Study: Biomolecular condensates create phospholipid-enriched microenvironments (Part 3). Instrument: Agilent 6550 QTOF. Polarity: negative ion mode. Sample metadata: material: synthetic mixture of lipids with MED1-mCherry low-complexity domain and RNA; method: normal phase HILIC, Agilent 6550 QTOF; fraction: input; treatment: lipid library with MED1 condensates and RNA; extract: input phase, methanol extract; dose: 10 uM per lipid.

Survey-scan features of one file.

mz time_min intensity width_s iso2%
162.023 8.93 7.1e3 13 -
126.905 8.93 6.3e3 14 -
227.039 8.94 1.8e4 28 -
157.001 8.94 1.8e4 66 -
367.012 8.94 1.6e4 24 -
275.050 8.94 1.4e4 9 -
288.950 8.94 1.1e4 26 -
270.251 8.94 9.1e3 24 -
158.939 8.94 8.3e3 24 -
181.026 8.94 8.3e3 21 -
36.965 8.94 7.5e3 6 -
188.007 8.94 7.4e3 11 -
172.026 8.94 7.2e3 8 -
439.018 8.94 6.9e3 16 -
271.016 8.94 6.6e3 5 -
244.988 8.96 2.0e4 73 -
374.983 8.96 1.9e4 8 -
176.997 8.96 1.8e4 26 -
210.006 8.96 1.5e4 20 -
376.987 8.96 1.5e4 15 -
616.060 8.96 1.3e4 26 -
131.945 8.96 1.2e4 58 -
330.893 8.96 1.1e4 22 -
210.932 8.96 1.1e4 12 -
273.091 8.96 8.9e3 8 -
709.009 8.96 8.7e3 6 -
250.003 8.96 8.3e3 8 -
197.021 8.96 8.1e3 24 -
289.005 8.96 7.5e3 11 -
447.025 8.96 7.3e3 9 -
242.112 8.96 7.3e3 22 -
129.020 8.96 7.2e3 23 -
617.050 8.96 7.2e3 17 -
239.027 8.96 6.5e3 12 -
491.013 8.96 6.0e3 7 -
157.124 8.98 3.4e4 112 -
229.069 8.98 2.7e4 7 -
131.008 8.98 1.4e4 13 -
548.944 8.98 1.4e4 8 -
118.051 8.98 1.3e4 9 -
271.926 8.98 9.8e3 21 -
550.941 8.98 9.3e3 4 -
323.071 8.98 9.1e3 12 -
195.065 8.98 7.8e3 10 -
711.009 8.98 7.8e3 7 -
237.000 8.98 7.6e3 14 -
338.015 8.98 7.2e3 6 -
101.934 8.98 7.1e3 11 -
381.251 8.98 6.6e3 7 -
328.017 8.98 6.4e3 7 -
645.084 8.98 6.1e3 8 -
403.016 8.99 1.9e4 21 -
358.004 8.99 1.8e4 10 -
175.995 8.99 1.8e4 17 -
434.862 8.99 1.2e4 22 -
273.073 8.99 1.2e4 13 -
218.991 8.99 8.9e3 25 -
140.987 8.99 8.7e3 23 -
182.018 8.99 7.9e3 11 -
359.046 8.99 7.0e3 7 -
251.017 8.99 6.8e3 12 -
726.093 8.99 6.4e3 9 -
437.015 8.99 6.2e3 22 -
552.943 8.99 6.0e3 4 -
245.037 8.99 5.8e3 4 -
185.057 9.01 3.1e4 18 -
359.003 9.01 1.6e4 27 -
374.017 9.01 1.3e4 25 -
317.030 9.01 1.3e4 7 -
183.003 9.01 1.3e4 23 -
121.030 9.01 1.2e4 26 -
455.008 9.01 9.8e3 23 -
489.021 9.01 6.5e3 12 -
213.014 9.01 6.4e3 13 -
339.326 9.01 6.3e3 6 -
401.021 9.01 6.2e3 21 -
251.129 9.03 3.8e4 179 -
248.081 9.03 2.2e4 22 -
101.061 9.03 1.6e4 68 -
166.017 9.03 1.3e4 17 -
238.984 9.03 1.2e4 19 -
141.067 9.03 1.1e4 15 -
376.026 9.03 1.0e4 25 -
707.008 9.03 9.7e3 13 -
334.023 9.03 7.6e3 11 -
411.015 9.03 7.3e3 6 -
531.017 9.03 5.7e3 5 -
392.015 9.04 1.5e4 25 -
276.998 9.04 1.3e4 25 -
270.991 9.04 1.2e4 16 -
225.011 9.04 1.2e4 46 -
705.010 9.04 1.1e4 9 -
285.004 9.04 1.0e4 25 -
420.018 9.04 1.0e4 11 -
393.015 9.04 9.4e3 23 -
453.009 9.04 6.8e3 10 -
395.244 9.04 6.7e3 14 -
381.012 9.04 6.4e3 9 -
299.012 9.04 6.2e3 14 -
723.003 9.04 6.1e3 6 -
211.134 9.06 2.5e4 90 -
266.931 9.06 1.9e4 49 -
701.010 9.06 1.7e4 12 84
307.006 9.06 8.6e3 7 -
220.005 9.06 6.7e3 8 -
754.061 9.06 6.4e3 6 -
655.420 9.07 9.8e3 24 -
392.048 9.07 8.1e3 9 -
339.012 9.07 7.3e3 22 -
192.911 9.07 6.8e3 20 -
451.011 9.07 6.6e3 17 -
450.021 9.07 6.2e3 5 -
254.912 9.09 3.3e4 23 -
253.915 9.09 2.6e4 23 -
195.906 9.09 2.1e4 57 -
156.928 9.09 1.3e4 20 -
338.011 9.09 1.1e4 13 -
374.897 9.09 1.1e4 22 -
61.018 9.09 9.8e3 24 -
385.001 9.09 9.1e3 13 -
207.006 9.09 8.9e3 23 -
1067.004 9.09 7.1e3 7 -
759.053 9.09 6.5e3 6 -
639.090 9.11 3.3e4 8 -
323.023 9.11 3.1e4 33 -
370.985 9.11 2.5e4 14 -
716.996 9.11 2.2e4 11 92
699.009 9.11 2.0e4 10 -
755.059 9.11 1.5e4 9 -
641.083 9.11 1.4e4 8 -
464.978 9.11 1.4e4 9 -
449.019 9.11 1.3e4 25 -
370.057 9.11 1.2e4 23 -
302.009 9.11 1.2e4 11 -
202.946 9.11 1.1e4 22 -
284.941 9.11 1.1e4 21 -
1103.071 9.11 9.7e3 5 -
720.998 9.11 8.0e3 6 -
346.008 9.11 7.8e3 9 -
363.017 9.11 7.8e3 12 -
268.015 9.11 7.7e3 23 -
1101.072 9.11 7.5e3 5 -
297.009 9.11 6.9e3 16 -
368.015 9.11 6.8e3 8 -
522.995 9.11 6.7e3 6 -
468.023 9.11 6.7e3 16 -
491.010 9.11 6.7e3 10 -
281.010 9.11 6.7e3 8 -
258.016 9.11 6.0e3 4 -
173.958 9.12 2.5e4 69 -
419.035 9.12 1.7e4 32 -
234.997 9.12 1.6e4 21 -
753.063 9.12 1.6e4 10 -
352.048 9.12 1.4e4 22 -
190.999 9.12 1.1e4 20 -
196.904 9.12 1.0e4 24 -
980.018 9.12 8.5e3 23 -
212.980 9.12 7.3e3 8 -
757.053 9.12 7.3e3 4 -
242.221 9.12 6.9e3 21 -
546.957 9.12 6.9e3 6 -
372.015 9.12 6.4e3 8 -
365.012 9.12 5.8e3 7 -
369.060 9.14 3.5e4 24 -
154.948 9.14 2.7e4 85 -
342.014 9.14 2.3e4 18 -
327.033 9.14 1.5e4 8 -
890.962 9.14 1.2e4 11 -
892.959 9.14 1.1e4 11 -
520.978 9.14 1.1e4 8 -
441.008 9.14 9.1e3 23 -
634.062 9.14 7.6e3 22 -
499.019 9.14 6.3e3 17 -
457.017 9.14 6.1e3 14 -
351.049 9.16 3.9e4 24 -
272.923 9.16 1.5e4 24 -
358.055 9.16 1.1e4 23 -
186.085 9.16 9.8e3 24 -
343.014 9.16 9.6e3 16 -
296.922 9.16 8.7e3 13 -
197.155 9.16 8.7e3 24 -
378.017 9.16 7.0e3 17 -
207.139 9.17 3.2e4 104 -
269.139 9.17 2.0e4 69 -
454.001 9.17 1.9e4 21 -
242.148 9.17 1.6e4 68 -
215.014 9.17 1.6e4 53 -
339.196 9.17 1.3e4 53 -
304.077 9.17 1.3e4 10 -
598.946 9.17 1.2e4 12 -
418.060 9.17 1.2e4 9 -
272.886 9.17 9.9e3 19 -
413.021 9.17 9.1e3 17 -
444.975 9.17 8.9e3 12 -
469.015 9.17 7.7e3 22 -
113.989 9.17 7.3e3 22 -
429.016 9.17 7.0e3 8 -
475.014 9.17 6.7e3 7 -
404.022 9.17 6.5e3 20 -
254.012 9.17 6.0e3 9 -
247.057 9.19 3.1e4 11 -
131.008 9.19 1.3e4 9 -
258.921 9.19 1.2e4 19 -
620.927 9.19 1.1e4 12 -
215.066 9.19 1.0e4 22 -
320.999 9.19 8.7e3 11 -
367.213 9.19 8.7e3 24 -
139.014 9.19 8.0e3 14 -
252.133 9.19 7.8e3 23 -
114.934 9.19 7.6e3 21 -
283.015 9.19 7.5e3 9 -
600.942 9.19 7.2e3 5 -
194.090 9.19 7.2e3 21 -
375.014 9.19 7.1e3 7 -
381.251 9.19 6.7e3 7 -
448.029 9.19 6.4e3 17 -
313.063 9.21 3.3e4 29 -
352.216 9.21 3.2e4 88 -
493.077 9.21 3.0e4 8 -
348.909 9.21 2.6e4 4 -
350.915 9.21 2.3e4 18 -
419.174 9.21 2.2e4 43 -
247.093 9.21 2.1e4 30 -
253.144 9.21 2.0e4 69 -
290.004 9.21 1.9e4 18 -
352.858 9.21 1.5e4 8 -
317.031 9.21 1.5e4 8 -
34.968 9.21 1.4e4 11 -
333.029 9.21 1.3e4 24 -
199.098 9.21 1.2e4 25 -
335.901 9.21 1.1e4 7 -
393.267 9.21 1.0e4 25 -
294.091 9.21 9.7e3 23 -
266.025 9.21 9.3e3 25 -
349.918 9.21 8.9e3 12 -
409.004 9.21 8.4e3 18 -
163.023 9.21 8.3e3 5 -
269.005 9.21 8.2e3 21 -
396.865 9.21 8.1e3 4 -
248.023 9.21 8.0e3 21 -
236.103 9.21 7.9e3 7 -
123.043 9.21 7.8e3 18 -
338.896 9.21 7.8e3 4 -
435.003 9.21 7.3e3 8 -
622.924 9.21 7.1e3 4 -
138.000 9.21 6.9e3 4 -
169.018 9.22 3.7e4 153 -
186.975 9.22 3.2e4 84 -
304.115 9.22 2.5e4 32 -
430.835 9.22 2.4e4 7 -
275.050 9.22 2.4e4 13 -
116.035 9.22 2.2e4 8 -
210.932 9.22 2.2e4 5 -
247.940 9.22 2.1e4 67 -
275.165 9.22 2.0e4 69 -
237.113 9.22 1.8e4 44 -
260.089 9.22 1.7e4 9 -
467.140 9.22 1.7e4 7 -
345.147 9.22 1.7e4 11 -
117.928 9.22 1.7e4 62 -
365.236 9.22 1.6e4 68 -
153.056 9.22 1.6e4 68 -
201.051 9.22 1.5e4 6 -
231.175 9.22 1.4e4 27 -
295.158 9.22 1.3e4 66 -
226.993 9.22 1.3e4 11 -
306.908 9.22 1.2e4 22 -
191.021 9.22 1.2e4 5 -
260.957 9.22 1.2e4 51 -
126.093 9.22 1.1e4 22 -
412.826 9.22 1.1e4 4 -
281.248 9.22 9.8e3 25 -
164.034 9.22 9.4e3 5 -
282.032 9.22 9.2e3 8 -
224.022 9.22 8.6e3 23 -
447.021 9.22 8.6e3 12 -
36.965 9.22 8.4e3 5 -
474.842 9.22 8.4e3 4 -
463.015 9.22 7.6e3 5 -
459.009 9.22 7.4e3 6 -
156.029 9.22 6.6e3 7 -
387.024 9.24 2.5e4 30 -
345.042 9.24 2.3e4 24 -
307.191 9.24 2.3e4 47 -
306.962 9.24 2.1e4 69 -
287.088 9.24 2.0e4 10 -
247.170 9.24 1.5e4 27 -
353.212 9.24 1.4e4 64 -
229.072 9.26 3.5e4 7 -
162.077 9.26 2.2e4 4 -
1120.515 9.42 3.3e4 4 -
406.702 9.44 3.2e4 8 -
523.152 9.52 2.7e4 5 -
217.083 9.54 2.3e4 5 -
575.145 9.55 2.6e4 6 -
241.217 9.57 2.8e4 35 -
161.021 9.57 2.6e4 37 -
171.139 9.59 2.1e4 11 -
186.975 9.61 2.5e4 17 -
344.040 9.62 3.2e4 11 -
277.181 9.62 3.2e4 39 -
131.035 9.62 2.7e4 15 -
252.915 9.62 2.6e4 10 -
176.935 9.62 2.5e4 11 -
379.252 9.62 2.5e4 11 -
94.994 9.62 2.4e4 16 -
323.020 9.62 2.0e4 6 -
405.158 9.62 2.0e4 7 -
341.004 9.62 1.8e4 7 -
175.938 9.62 1.8e4 5 -
247.094 9.64 3.4e4 12 -
170.083 9.64 3.1e4 10 -
256.236 9.64 2.7e4 14 -
284.268 9.64 2.6e4 35 -
154.948 9.64 1.9e4 8 -
61.988 9.65 2.7e4 36 -
351.220 9.65 2.3e4 10 -
190.035 9.65 2.2e4 11 -
132.031 9.65 2.0e4 5 -
373.010 9.65 1.9e4 7 -
174.041 9.67 2.9e4 32 -
94.981 9.67 2.3e4 13 -
138.986 9.67 2.2e4 12 -
127.076 9.67 1.9e4 9 -
141.017 9.67 1.7e4 4 -
185.057 9.69 2.5e4 22 -
157.124 9.69 2.2e4 12 -
144.547 9.74 2.9e4 13 -
350.065 9.79 3.6e4 12 -
288.294 9.80 3.0e4 7 -
636.108 9.89 1.5e4 4 -
361.002 9.89 1.4e4 9 -
168.991 9.90 1.5e4 11 -
358.021 9.92 2.8e4 9 -
157.123 9.92 2.6e4 13 -
612.208 9.92 1.9e4 9 -
133.014 9.92 1.8e4 11 -
242.987 9.92 1.7e4 11 -
143.108 9.92 1.6e4 9 -
359.024 9.92 1.5e4 8 -
465.036 9.94 2.5e4 9 -
138.986 9.94 2.4e4 18 -
384.077 9.94 1.9e4 12 -
160.025 9.94 1.7e4 11 -
194.989 9.94 1.4e4 11 -
143.081 9.94 1.4e4 4 -
447.030 9.95 3.8e4 14 -
288.998 9.95 2.9e4 11 -
379.252 9.95 2.2e4 13 -
190.035 9.95 2.2e4 13 -
199.170 9.95 2.1e4 14 -
220.989 9.95 1.8e4 11 -
407.020 9.95 1.7e4 10 -
141.017 9.95 1.6e4 10 -
236.141 9.95 1.4e4 9 -
327.081 9.97 3.3e4 12 -
365.063 9.97 2.6e4 7 -
253.003 9.97 1.7e4 11 -
294.179 9.97 1.5e4 8 -
170.082 9.98 3.3e4 13 -
131.035 9.98 2.7e4 16 -
347.001 9.98 2.4e4 14 -
256.236 9.98 2.2e4 17 -
351.220 9.98 2.2e4 12 -
94.981 9.98 2.2e4 16 -
294.890 9.98 1.4e4 4 -
130.994 9.98 1.4e4 8 -
244.989 9.98 1.3e4 9 -
373.010 10.00 2.4e4 12 -
94.994 10.00 2.3e4 15 -
405.158 10.00 2.1e4 11 -
132.031 10.00 1.8e4 10 -
156.003 10.00 1.7e4 10 -
387.025 10.00 1.7e4 9 -
320.117 10.00 1.5e4 10 -
186.974 10.02 2.7e4 17 -
154.948 10.02 2.1e4 13 -
127.076 10.02 2.0e4 13 -
211.134 10.02 1.9e4 13 -
170.991 10.02 1.6e4 11 -
404.066 10.04 2.2e4 12 -
171.139 10.04 1.9e4 12 -
619.172 10.04 1.8e4 5 -
207.139 10.05 2.5e4 36 -
433.013 10.05 2.2e4 12 -
252.915 10.07 2.6e4 15 -
417.073 10.07 2.3e4 5 -
333.038 10.12 3.7e4 13 -
418.965 10.13 2.7e4 4 -
145.540 10.15 3.6e4 27 -
156.023 10.27 3.3e4 4 -
117.020 10.37 3.7e4 7 -
96.961 10.38 3.6e4 4 -
261.073 10.38 3.6e4 6 -
262.069 10.38 3.5e4 4 -
335.047 10.38 3.5e4 4 -
130.944 10.38 3.4e4 4 -
333.039 10.40 3.4e4 6 -
935.185 10.48 3.8e4 5 -
583.174 10.68 3.1e4 5 -
